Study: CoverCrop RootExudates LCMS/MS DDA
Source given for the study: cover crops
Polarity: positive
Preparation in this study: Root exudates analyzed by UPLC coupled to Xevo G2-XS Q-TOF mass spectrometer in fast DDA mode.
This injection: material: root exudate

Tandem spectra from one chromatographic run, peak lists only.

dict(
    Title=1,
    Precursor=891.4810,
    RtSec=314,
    m_z=np.array([185.1240, 439.5389, 442.0228, 447.1422, 488.1478, 525.2709, 612.3154, 650.2751, 683.2069, 711.7369, 759.1633, 785.3004, 795.4479, 798.5040, 891.4810]),
    intensity=np.array([1, 1, 1, 1, 1, 1, 1, 1, 1, 1, 1, 1, 1, 1, 100])
)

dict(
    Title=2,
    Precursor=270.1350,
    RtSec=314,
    m_z=np.array([70.0506, 81.0702, 96.0887, 114.0933, 121.0683, 146.0574, 166.0784, 184.1103, 187.0827, 188.0814, 188.0892, 199.1423, 210.1280, 214.0982, 215.9551, 222.1277, 224.1459, 252.1752, 253.1791, 254.0501, 254.1661, 256.1707]),
    intensity=np.array([5, 7, 8, 13, 6, 6, 7, 9, 90, 44, 100, 5, 7, 5, 5, 8, 8, 49, 19, 6, 6, 5])
)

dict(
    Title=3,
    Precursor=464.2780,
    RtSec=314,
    m_z=np.array([107.0531, 112.1117, 149.9704, 223.0833, 240.1417, 251.0848, 251.0970, 281.1480, 318.1668, 325.2656, 331.0994, 383.1713, 392.2306, 405.1162, 413.2065, 419.2310, 420.1252, 435.2217, 443.1970, 446.2858, 447.1577, 462.2181]),
    intensity=np.array([23, 21, 30, 27, 23, 36, 52, 33, 23, 100, 21, 41, 25, 21, 25, 21, 26, 25, 48, 32, 26, 36])
)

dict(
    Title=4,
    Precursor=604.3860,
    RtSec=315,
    m_z=np.array([133.0886, 147.0540, 175.0951, 213.0980, 219.1785, 225.1198, 253.1593, 349.2711, 367.1724, 373.2354, 392.1905, 447.2309, 458.2187, 458.2296, 477.1477, 499.2605, 519.8617, 540.3719, 561.1635, 569.2106, 587.2567, 596.8737]),
    intensity=np.array([52, 49, 30, 28, 31, 26, 27, 55, 41, 36, 37, 28, 60, 100, 47, 32, 29, 40, 79, 29, 39, 41])
)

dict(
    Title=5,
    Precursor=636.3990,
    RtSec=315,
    m_z=np.array([89.0572, 89.0625, 99.0803, 113.0979, 133.0867, 133.0954, 143.1075, 175.0960, 177.1153, 187.1344, 222.1474, 283.1782, 293.1898, 337.2377, 360.2452, 371.2188, 371.2300, 612.3994, 619.3967, 620.3936, 620.4161, 636.3907]),
    intensity=np.array([7, 28, 8, 8, 100, 19, 9, 7, 39, 12, 13, 17, 7, 6, 7, 9, 7, 6, 86, 11, 7, 22])
)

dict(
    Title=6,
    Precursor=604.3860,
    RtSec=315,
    m_z=np.array([84.0911, 114.0918, 203.0424, 260.1647, 301.0277, 313.2032, 343.2002, 362.1396, 362.1806, 364.1797, 387.1434, 394.7388, 453.2039, 458.2128, 458.2270, 507.2433, 557.2333, 557.2562, 559.7730, 561.7249, 588.3375, 593.6757]),
    intensity=np.array([48, 66, 42, 34, 45, 41, 54, 33, 68, 42, 38, 34, 38, 80, 100, 77, 44, 34, 36, 35, 37, 35])
)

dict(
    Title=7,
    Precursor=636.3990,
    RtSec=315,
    m_z=np.array([89.0609, 131.0687, 133.0870, 143.1175, 177.1111, 177.1224, 178.1212, 187.1292, 221.1446, 239.1501, 293.1966, 293.2087, 327.2003, 327.2158, 337.2288, 371.2231, 440.1766, 601.3871, 619.3865, 620.4031, 627.4454, 636.3947]),
    intensity=np.array([64, 12, 100, 7, 39, 20, 10, 9, 20, 14, 9, 8, 18, 18, 9, 7, 7, 15, 93, 43, 7, 8])
)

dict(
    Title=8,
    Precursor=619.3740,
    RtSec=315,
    m_z=np.array([71.0526, 89.0602, 99.0755, 99.0806, 99.0860, 133.0865, 143.1130, 177.1106, 177.1229, 178.1108, 195.1178, 239.1537, 283.1765, 309.1935, 327.2063, 371.2499, 475.3679, 487.3343, 512.8946, 531.3516, 575.9102, 619.3802]),
    intensity=np.array([6, 40, 5, 5, 5, 100, 5, 20, 5, 5, 5, 11, 6, 5, 5, 4, 7, 5, 5, 11, 5, 8])
)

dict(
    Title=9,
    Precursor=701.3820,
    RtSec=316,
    m_z=np.array([328.0866, 345.0144, 442.2426, 449.1952, 466.2666, 482.1912, 506.6669, 524.1483, 545.2957, 581.1041, 605.2441, 620.0740, 655.2899, 656.2833, 657.2599, 657.3376, 658.3090, 667.4036, 679.3328, 684.3176, 685.4146, 686.7006]),
    intensity=np.array([43, 25, 43, 37, 31, 100, 26, 31, 50, 27, 29, 42, 35, 91, 49, 30, 35, 46, 26, 26, 27, 28])
)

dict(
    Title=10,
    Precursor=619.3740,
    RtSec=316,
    m_z=np.array([89.0602, 89.0675, 99.0873, 131.0728, 133.0869, 133.0971, 134.0901, 168.0296, 175.1048, 177.1125, 177.1215, 187.1295, 239.1476, 270.1856, 283.1685, 283.1834, 379.2106, 424.9803, 587.2966, 604.4115, 604.9009, 612.2512]),
    intensity=np.array([63, 16, 10, 6, 100, 22, 7, 9, 13, 65, 29, 6, 10, 8, 9, 10, 9, 7, 12, 7, 14, 8])
)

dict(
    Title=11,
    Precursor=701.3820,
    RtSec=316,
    m_z=np.array([213.0975, 217.1132, 262.0990, 376.8170, 383.4104, 430.7141, 490.7250, 560.1766, 573.8343, 584.2885, 588.5567, 597.2625, 602.7615, 634.1130, 639.2930, 641.3852, 649.3516, 654.3259, 670.2867, 674.8309, 674.9861, 681.2291]),
    intensity=np.array([45, 53, 41, 64, 45, 50, 39, 44, 50, 39, 39, 39, 42, 68, 39, 58, 44, 41, 41, 100, 61, 97])
)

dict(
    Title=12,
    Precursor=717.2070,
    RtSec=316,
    m_z=np.array([85.0322, 101.0618, 169.1242, 177.0599, 428.9552, 460.6925, 470.1843, 482.8336, 538.4325, 549.4385, 555.8019, 612.3088, 615.2965, 639.0049, 644.2288, 644.9389, 672.2330, 673.7350, 682.2156, 687.2246, 699.3289, 699.7124]),
    intensity=np.array([51, 58, 71, 38, 57, 40, 43, 45, 55, 46, 46, 82, 51, 63, 46, 100, 92, 88, 42, 40, 46, 69])
)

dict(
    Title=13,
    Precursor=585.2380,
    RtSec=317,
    m_z=np.array([114.0547, 198.1168, 213.0944, 287.0703, 346.1292, 350.1599, 361.1026, 404.1699, 407.8074, 437.2374, 442.2398, 472.7620, 496.2658, 513.2375, 527.2809, 527.8874, 537.1413, 557.3055, 558.1889, 568.2206, 568.2401, 573.5977]),
    intensity=np.array([16, 14, 22, 20, 13, 15, 17, 14, 18, 100, 14, 14, 16, 28, 30, 13, 13, 21, 13, 22, 17, 15])
)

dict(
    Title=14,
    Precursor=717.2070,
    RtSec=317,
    m_z=np.array([176.0452, 213.0907, 343.0991, 469.2181, 532.2827, 549.2065, 552.1542, 659.8431, 700.5195, 717.2170]),
    intensity=np.array([1, 1, 1, 1, 1, 1, 1, 1, 1, 100])
)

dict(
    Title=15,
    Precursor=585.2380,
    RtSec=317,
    m_z=np.array([95.0517, 112.1104, 170.1155, 171.0144, 262.1664, 328.1916, 337.0971, 423.3149, 437.2412, 438.2401, 455.1389, 473.3457, 488.2839, 521.3539, 524.3577, 525.2350, 538.2994, 539.1217, 546.2844, 549.7946, 550.9417, 568.3269]),
    intensity=np.array([34, 48, 51, 68, 32, 35, 49, 33, 100, 63, 52, 68, 43, 36, 97, 45, 40, 59, 52, 50, 48, 41])
)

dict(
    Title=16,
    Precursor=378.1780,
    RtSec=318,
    m_z=np.array([107.0520, 134.0664, 135.0395, 213.2025, 248.1114, 277.2069, 281.1262, 310.1349, 332.2023, 332.2265, 345.0657, 360.1950, 361.0857, 361.1996]),
    intensity=np.array([5, 5, 5, 4, 13, 5, 4, 8, 7, 7, 7, 100, 5, 20])
)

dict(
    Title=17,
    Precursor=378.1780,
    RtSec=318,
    m_z=np.array([91.0583, 114.0948, 149.0301, 161.1517, 165.0316, 210.1468, 244.0646, 248.0977, 248.1090, 266.2075, 332.2105, 332.2266, 332.2378, 360.1975, 360.2244, 361.2059]),
    intensity=np.array([3, 10, 3, 4, 6, 6, 3, 4, 5, 3, 3, 4, 3, 100, 6, 20])
)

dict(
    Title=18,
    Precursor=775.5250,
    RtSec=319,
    m_z=np.array([173.0990, 245.1429, 347.1770, 403.2747, 416.2418, 533.2234, 604.6997, 633.3478, 697.3335, 709.8408, 718.1799, 744.2148, 775.5321]),
    intensity=np.array([1, 1, 1, 1, 1, 1, 1, 1, 1, 1, 1, 1, 100])
)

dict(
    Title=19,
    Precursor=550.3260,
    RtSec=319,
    m_z=np.array([112.1143, 134.0801, 156.0830, 172.1408, 179.0352, 182.1283, 188.1051, 189.0659, 201.0610, 316.6982, 356.1660, 357.2923, 422.3041, 450.3435, 451.9909, 452.2285, 470.0903, 499.7652, 522.2572, 532.3395, 533.2792, 542.3920]),
    intensity=np.array([46, 40, 51, 37, 52, 56, 44, 46, 42, 37, 51, 38, 44, 59, 55, 45, 41, 100, 38, 41, 66, 68])
)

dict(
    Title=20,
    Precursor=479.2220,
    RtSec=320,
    m_z=np.array([110.0768, 114.0899, 149.0186, 149.0273, 149.0327, 179.0361, 189.0641, 207.0684, 208.0776, 215.0533, 227.1128, 265.1082, 287.0941, 375.1078, 376.1106, 380.0782, 421.1052, 421.1234, 422.1265, 428.2471, 434.2882, 450.7476]),
    intensity=np.array([4, 5, 14, 16, 6, 8, 4, 55, 4, 8, 4, 100, 11, 22, 5, 4, 6, 6, 7, 9, 4, 6])
)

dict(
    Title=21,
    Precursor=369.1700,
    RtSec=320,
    m_z=np.array([112.1098, 114.0853, 125.0233, 156.1392, 159.1537, 165.1043, 167.0764, 179.0830, 184.1453, 193.1242, 198.1525, 209.1062, 254.0157, 263.1023, 263.2179, 281.1710, 281.2163, 287.1304, 295.1651, 328.2128, 352.2342, 361.1443]),
    intensity=np.array([86, 88, 42, 69, 53, 65, 68, 39, 61, 46, 76, 49, 51, 43, 58, 40, 47, 58, 42, 64, 100, 47])
)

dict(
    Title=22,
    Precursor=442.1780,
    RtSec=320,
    m_z=np.array([107.0500, 107.0570, 114.0899, 119.0506, 124.0750, 128.1091, 184.1642, 184.1758, 210.1472, 213.0915, 214.1045, 225.0938, 226.0923, 226.1037, 228.1637, 242.1429, 311.2359, 319.1357, 341.2563, 352.2496, 358.2752, 406.7265]),
    intensity=np.array([80, 16, 44, 9, 16, 30, 12, 12, 10, 100, 15, 57, 10, 12, 16, 8, 15, 22, 11, 9, 10, 8])
)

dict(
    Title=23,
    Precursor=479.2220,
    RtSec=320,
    m_z=np.array([129.0652, 149.0229, 157.0541, 161.0477, 179.0344, 207.0689, 215.0556, 225.0971, 247.0555, 255.0840, 265.1071, 266.1200, 273.0915, 375.1038, 375.1194, 376.1200, 421.1044, 421.1158, 433.2953, 450.2426, 451.2318, 461.1469]),
    intensity=np.array([9, 32, 7, 5, 20, 50, 19, 8, 6, 6, 100, 13, 6, 19, 5, 13, 7, 17, 6, 9, 6, 7])
)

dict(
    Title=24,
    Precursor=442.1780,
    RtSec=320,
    m_z=np.array([100.1103, 107.0498, 108.0540, 114.0877, 114.0957, 114.1024, 119.0504, 124.0770, 128.1106, 184.1718, 184.1807, 201.1935, 210.1607, 213.0922, 214.0979, 225.0922, 228.1609, 297.2604, 311.2379, 319.1251, 319.1404, 358.2613]),
    intensity=np.array([8, 100, 13, 22, 15, 9, 12, 20, 12, 38, 8, 8, 8, 97, 15, 38, 7, 8, 13, 7, 8, 7])
)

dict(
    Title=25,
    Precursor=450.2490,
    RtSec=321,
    m_z=np.array([58.0478, 73.0288, 80.0546, 87.0397, 87.0479, 89.0603, 102.0669, 114.0968, 124.0813, 131.0723, 133.0874, 168.1148, 266.1931, 299.1743, 325.0977, 336.2554, 336.2705, 337.2529, 351.1745, 377.4369, 409.0904, 433.2924]),
    intensity=np.array([7, 7, 25, 7, 9, 100, 51, 13, 53, 6, 70, 7, 7, 6, 12, 9, 18, 11, 6, 8, 6, 10])
)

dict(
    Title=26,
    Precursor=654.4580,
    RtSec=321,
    m_z=np.array([126.0958, 162.0540, 171.1217, 205.0499, 283.2311, 410.2978, 413.3553, 430.1331, 431.1426, 454.1823, 469.2468, 470.0563, 491.9087, 524.3805, 525.3931, 554.2356, 623.3148, 636.4781, 637.2681, 637.4738, 638.4750, 645.4687]),
    intensity=np.array([19, 17, 17, 59, 18, 21, 50, 31, 19, 17, 17, 17, 24, 100, 25, 19, 19, 95, 16, 93, 17, 39])
)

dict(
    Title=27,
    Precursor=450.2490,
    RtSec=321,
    m_z=np.array([73.0274, 80.0527, 80.0585, 87.0497, 89.0607, 102.0694, 114.0920, 114.0977, 124.0804, 124.0851, 133.0779, 133.0886, 177.1134, 240.1023, 279.7214, 323.2369, 336.2572, 336.2708, 351.2270, 362.1802, 378.7966, 405.1830]),
    intensity=np.array([10, 33, 38, 14, 98, 91, 10, 13, 9, 25, 25, 100, 14, 9, 9, 11, 15, 31, 11, 10, 12, 12])
)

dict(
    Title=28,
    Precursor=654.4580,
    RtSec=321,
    m_z=np.array([203.0957, 205.0378, 205.0501, 287.1649, 297.2549, 341.2527, 392.2982, 410.3051, 413.3544, 426.2758, 430.1223, 431.1237, 453.1141, 523.3500, 523.3778, 523.4040, 525.3799, 568.8986, 597.2285, 636.4770, 637.4767, 646.2751]),
    intensity=np.array([22, 16, 15, 21, 22, 29, 18, 16, 40, 18, 21, 22, 21, 19, 21, 17, 17, 17, 18, 100, 17, 25])
)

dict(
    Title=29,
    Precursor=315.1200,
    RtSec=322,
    m_z=np.array([94.0650, 99.1067, 107.0566, 107.0631, 129.0706, 145.0770, 175.0922, 177.0724, 189.1504, 194.0987, 195.0838, 209.1029, 210.1365, 212.1055, 214.8565, 216.1417, 221.8956, 234.1563, 247.0660, 262.0742, 298.2230, 298.2345]),
    intensity=np.array([6, 8, 23, 30, 7, 6, 6, 9, 13, 7, 15, 18, 6, 100, 7, 10, 7, 7, 6, 5, 6, 5])
)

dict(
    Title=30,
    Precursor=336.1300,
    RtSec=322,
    m_z=np.array([91.0524, 91.0592, 107.0496, 107.0570, 114.0938, 119.0496, 120.0522, 120.0621, 213.0895, 213.1003, 214.0913, 235.1553]),
    intensity=np.array([4, 4, 34, 9, 2, 100, 7, 2, 18, 15, 3, 3])
)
